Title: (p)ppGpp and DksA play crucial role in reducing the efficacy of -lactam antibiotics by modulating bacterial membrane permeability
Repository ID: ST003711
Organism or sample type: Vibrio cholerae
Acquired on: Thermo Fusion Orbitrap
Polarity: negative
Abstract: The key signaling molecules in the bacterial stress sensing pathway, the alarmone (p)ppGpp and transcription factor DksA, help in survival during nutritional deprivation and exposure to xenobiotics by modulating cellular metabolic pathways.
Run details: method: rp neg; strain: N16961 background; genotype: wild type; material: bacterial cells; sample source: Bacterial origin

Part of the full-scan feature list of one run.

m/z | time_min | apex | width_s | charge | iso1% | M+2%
433.0481 | 8.99 | 2.5e4 | 41 | - | - | -
240.9288 | 8.99 | 2.0e4 | 126 | - | - | -
318.9985 | 8.99 | 1.9e4 | 46 | - | - | -
391.8969 | 8.99 | 1.8e4 | 96 | - | - | -
255.9220 | 8.99 | 1.6e4 | 126 | - | - | -
175.9686 | 8.99 | 1.5e4 | 218 | - | - | -
389.0244 | 8.99 | 1.4e4 | 45 | - | - | -
91.0137 | 8.99 | 1.3e4 | 12 | - | - | -
178.9937 | 8.99 | 1.2e4 | 7 | - | - | -
533.0256 | 8.99 | 9.5e3 | 27 | - | - | -
197.9632 | 9.02 | 3.1e4 | 238 | - | - | -
307.0185 | 9.02 | 2.8e4 | 30 | - | - | -
315.0075 | 9.02 | 2.7e4 | 64 | - | - | -
286.9923 | 9.02 | 2.6e4 | 41 | - | - | -
469.9131 | 9.02 | 1.9e4 | 149 | - | - | -
316.9869 | 9.02 | 1.7e4 | 60 | - | - | -
381.0355 | 9.02 | 1.4e4 | 39 | - | - | -
376.9038 | 9.02 | 1.2e4 | 82 | - | - | -
551.0161 | 9.02 | 1.1e4 | 27 | - | - | -
328.9037 | 9.02 | 1.1e4 | 14 | - | - | -
228.9029 | 9.02 | 1.1e4 | 46 | - | - | -
251.0114 | 9.02 | 9.7e3 | 52 | - | - | -
131.9442 | 9.02 | 9.2e3 | 66 | - | - | -
230.9891 | 9.02 | 8.8e3 | 16 | - | - | -
287.0125 | 9.05 | 3.4e4 | 39 | - | - | -
374.9067 | 9.05 | 3.4e4 | 137 | - | - | -
335.0137 | 9.05 | 3.2e4 | 64 | - | - | -
299.0124 | 9.05 | 2.0e4 | 37 | - | - | -
236.9793 | 9.05 | 1.7e4 | 7 | - | - | -
215.9218 | 9.05 | 1.3e4 | 83 | - | - | -
334.9774 | 9.05 | 1.2e4 | 32 | - | - | -
350.9285 | 9.05 | 1.1e4 | 110 | - | - | -
162.9823 | 9.08 | 3.2e4 | 11 | - | - | -
312.9904 | 9.08 | 3.0e4 | 18 | - | - | -
429.0367 | 9.08 | 1.5e4 | 36 | - | - | -
415.0575 | 9.08 | 1.3e4 | 25 | - | - | -
456.0177 | 9.08 | 1.2e4 | 21 | - | - | -
162.9987 | 9.08 | 1.1e4 | 11 | - | - | -
272.9968 | 9.11 | 3.5e4 | 50 | - | - | -
365.0042 | 9.11 | 3.2e4 | 55 | - | - | -
258.9812 | 9.11 | 3.2e4 | 32 | - | - | -
319.0186 | 9.11 | 2.4e4 | 34 | - | - | -
399.0261 | 9.11 | 2.3e4 | 52 | - | - | -
292.9826 | 9.11 | 2.1e4 | 25 | - | - | -
293.0027 | 9.11 | 1.8e4 | 39 | - | - | -
321.0141 | 9.11 | 1.6e4 | 36 | - | - | -
296.8905 | 9.11 | 1.5e4 | 73 | - | - | -
325.9065 | 9.11 | 1.3e4 | 59 | - | - | -
478.9975 | 9.11 | 1.3e4 | 39 | - | - | -
393.0163 | 9.14 | 2.9e4 | 43 | - | - | -
447.0273 | 9.14 | 2.3e4 | 52 | - | - | -
339.0247 | 9.14 | 1.6e4 | 27 | - | - | -
295.0018 | 9.14 | 1.6e4 | 36 | - | - | -
375.0257 | 9.14 | 1.6e4 | 32 | - | - | -
385.0308 | 9.14 | 1.3e4 | 50 | - | - | -
578.8691 | 9.14 | 1.1e4 | 53 | - | - | -
436.9867 | 9.17 | 3.2e4 | 41 | - | - | -
339.0050 | 9.17 | 2.6e4 | 43 | - | - | -
366.9838 | 9.17 | 1.8e4 | 50 | - | - | -
313.0088 | 9.17 | 1.4e4 | 14 | - | - | -
427.0211 | 9.17 | 1.4e4 | 50 | - | - | -
504.8648 | 9.17 | 1.2e4 | 87 | - | - | -
296.9779 | 9.20 | 2.9e4 | 14 | - | - | -
497.0241 | 9.20 | 2.6e4 | 62 | - | - | -
403.0211 | 9.20 | 2.1e4 | 62 | - | - | -
379.0196 | 9.20 | 1.8e4 | 46 | - | - | -
559.0410 | 9.20 | 1.2e4 | 11 | - | - | -
417.0368 | 9.20 | 1.0e4 | 11 | - | - | -
406.9957 | 9.23 | 3.4e4 | 57 | - | - | -
404.9806 | 9.23 | 2.8e4 | 39 | - | - | -
463.0019 | 9.23 | 2.7e4 | 66 | - | - | -
357.0153 | 9.23 | 2.6e4 | 37 | - | - | -
529.0301 | 9.23 | 2.3e4 | 55 | - | - | -
445.0112 | 9.23 | 2.3e4 | 71 | - | - | -
372.9742 | 9.23 | 1.9e4 | 20 | - | - | -
465.0541 | 9.23 | 1.6e4 | 30 | - | - | -
178.9937 | 9.23 | 1.5e4 | 11 | - | - | -
527.0346 | 9.23 | 1.3e4 | 39 | - | - | -
607.0221 | 9.23 | 1.1e4 | 9 | - | - | -
317.0028 | 9.26 | 3.1e4 | 53 | - | - | -
483.0448 | 9.26 | 2.6e4 | 46 | - | - | -
310.9932 | 9.26 | 2.3e4 | 32 | - | - | -
435.0272 | 9.26 | 1.6e4 | 46 | - | - | -
477.0378 | 9.26 | 1.5e4 | 39 | - | - | -
413.0417 | 9.26 | 1.3e4 | 34 | - | - | -
336.9892 | 9.26 | 1.2e4 | 18 | - | - | -
411.0068 | 9.29 | 3.4e4 | 43 | - | - | -
398.9900 | 9.29 | 2.0e4 | 46 | - | - | -
359.0130 | 9.29 | 1.9e4 | 32 | - | - | -
509.0234 | 9.29 | 1.8e4 | 59 | - | - | -
511.0397 | 9.29 | 1.7e4 | 32 | - | - | -
463.0385 | 9.29 | 1.7e4 | 46 | - | - | -
515.0144 | 9.32 | 3.5e4 | 59 | - | - | -
356.9957 | 9.32 | 3.1e4 | 36 | - | - | -
366.9994 | 9.32 | 2.9e4 | 36 | - | - | -
431.0323 | 9.32 | 2.7e4 | 50 | - | - | -
480.9925 | 9.32 | 2.2e4 | 75 | - | - | -
477.0172 | 9.32 | 2.2e4 | 64 | - | - | -
312.9922 | 9.32 | 1.7e4 | 20 | - | - | -
425.0228 | 9.32 | 1.7e4 | 41 | - | - | -
